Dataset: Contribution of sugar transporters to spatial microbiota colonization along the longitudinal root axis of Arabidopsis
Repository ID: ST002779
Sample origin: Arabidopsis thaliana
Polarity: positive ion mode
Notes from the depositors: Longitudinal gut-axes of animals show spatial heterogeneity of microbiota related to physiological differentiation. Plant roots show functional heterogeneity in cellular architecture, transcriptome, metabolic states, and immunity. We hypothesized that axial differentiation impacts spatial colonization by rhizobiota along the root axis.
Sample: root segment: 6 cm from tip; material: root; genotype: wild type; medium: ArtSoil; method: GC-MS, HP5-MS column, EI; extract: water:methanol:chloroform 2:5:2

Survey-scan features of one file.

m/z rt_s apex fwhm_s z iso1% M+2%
357.127 828 2.4e3 2 1 35 -
392.190 829 2.4e3 1 - - -
193.038 829 2.3e3 1 1 20 -
450.229 831 2.4e3 8 - - -
205.109 831 1.2e4 2 - - -
189.084 831 7.1e3 2 - - -
218.111 831 5.9e3 1 - - -
117.040 831 3.5e3 2 - - -
129.042 831 2.8e3 2 - - -
117.075 832 4.1e3 2 - - -
450.226 832 2.6e3 5 - - -
292.145 832 4.1e3 2 - - -
117.072 833 3.7e3 3 - - -
421.187 833 3.6e3 2 1 42 -
61.013 833 3.5e3 5 - - -
301.104 833 1.1e4 2 1 28 -
150.056 833 8.5e3 2 - - -
213.037 833 8.5e3 2 - - -
151.045 833 5.4e3 2 1 18 -
117.037 833 5.0e3 2 - - -
218.095 833 5.0e3 4 - - -
201.065 833 3.4e3 1 - - -
190.088 833 3.3e3 2 - - -
285.072 833 2.0e4 2 1 20 -
133.050 833 1.8e4 2 - - -
67.020 833 1.8e4 2 1 8 -
303.136 833 1.5e4 2 1 31 -
143.056 833 1.3e4 2 1 15 13
229.115 833 1.1e4 2 1 28 -
185.065 833 9.8e3 2 - - -
319.165 833 8.8e3 2 1 31 18
207.041 833 8.7e3 2 - - -
437.187 833 7.4e3 2 1 45 26
72.041 833 6.7e3 2 - - -
163.102 833 6.5e3 2 1 18 -
245.110 833 6.2e3 1 1 27 16
215.073 833 6.1e3 2 - - -
99.030 833 6.0e3 2 - - -
115.061 833 5.4e3 2 - - -
331.129 833 5.1e3 2 1 30 -
141.043 833 5.0e3 2 - - -
111.013 833 4.4e3 2 - - -
287.060 833 4.3e3 1 - - -
157.070 833 4.2e3 1 1 19 -
169.040 833 3.4e3 2 - - -
219.083 833 3.2e3 1 - - -
205.061 833 3.1e3 2 - - -
139.008 833 3.0e3 2 - - -
115.008 833 2.6e3 3 - - -
97.050 833 2.5e3 2 - - -
148.179 833 2.4e3 2 - - -
233.097 833 2.4e3 2 - - -
232.100 833 4.9e3 2 - - -
130.075 833 4.8e3 2 - - -
223.092 833 4.3e3 2 1 21 -
171.019 833 3.9e3 2 - - -
156.085 833 3.6e3 2 - - -
132.040 833 3.6e3 2 - - -
191.010 833 2.3e3 2 - - -
105.035 834 4.5e3 2 - - -
130.069 837 2.8e3 3 - - -
145.073 837 2.4e3 2 - - -
285.235 837 1.5e4 2 1 23 7
129.043 837 9.6e3 2 - - -
258.235 837 7.1e3 2 1 21 -
160.120 837 2.6e3 2 - - -
204.107 838 7.5e3 2 1 25 13
174.119 838 5.1e3 2 1 21 11
147.179 838 4.2e3 3 - - -
191.099 838 4.9e3 6 - - -
218.113 839 5.9e3 2 - - -
118.080 839 3.3e3 2 - - -
333.150 839 1.7e4 2 1 31 14
117.076 839 1.1e4 2 - - -
305.153 839 4.9e3 3 - - -
189.085 839 3.2e3 5 - - -
130.070 839 2.7e3 8 - - -
231.125 839 2.6e3 2 - - -
292.145 840 1.5e4 2 1 29 17
143.059 840 2.8e3 7 - - -
133.054 840 2.7e3 1 - - -
133.022 841 2.9e3 1 - - -
407.170 841 2.5e3 2 1 42 21
133.038 841 2.9e3 4 - - -
147.179 842 4.1e3 6 - - -
172.103 844 2.6e3 2 - - -
117.040 844 2.6e3 3 - - -
316.116 844 8.5e3 2 1 25 -
173.071 844 4.2e3 2 - - -
379.193 848 7.6e3 2 1 35 19
146.081 848 7.3e3 2 - - -
158.054 849 1.4e4 2 - - -
191.099 849 7.6e3 4 1 18 13
101.045 849 7.4e3 2 - - -
113.046 849 6.9e3 2 - - -
72.041 849 4.3e3 2 - - -
163.070 849 4.2e3 2 - - -
156.068 849 3.8e3 2 - - -
99.031 849 3.4e3 2 - - -
406.171 849 3.2e3 1 1 30 16
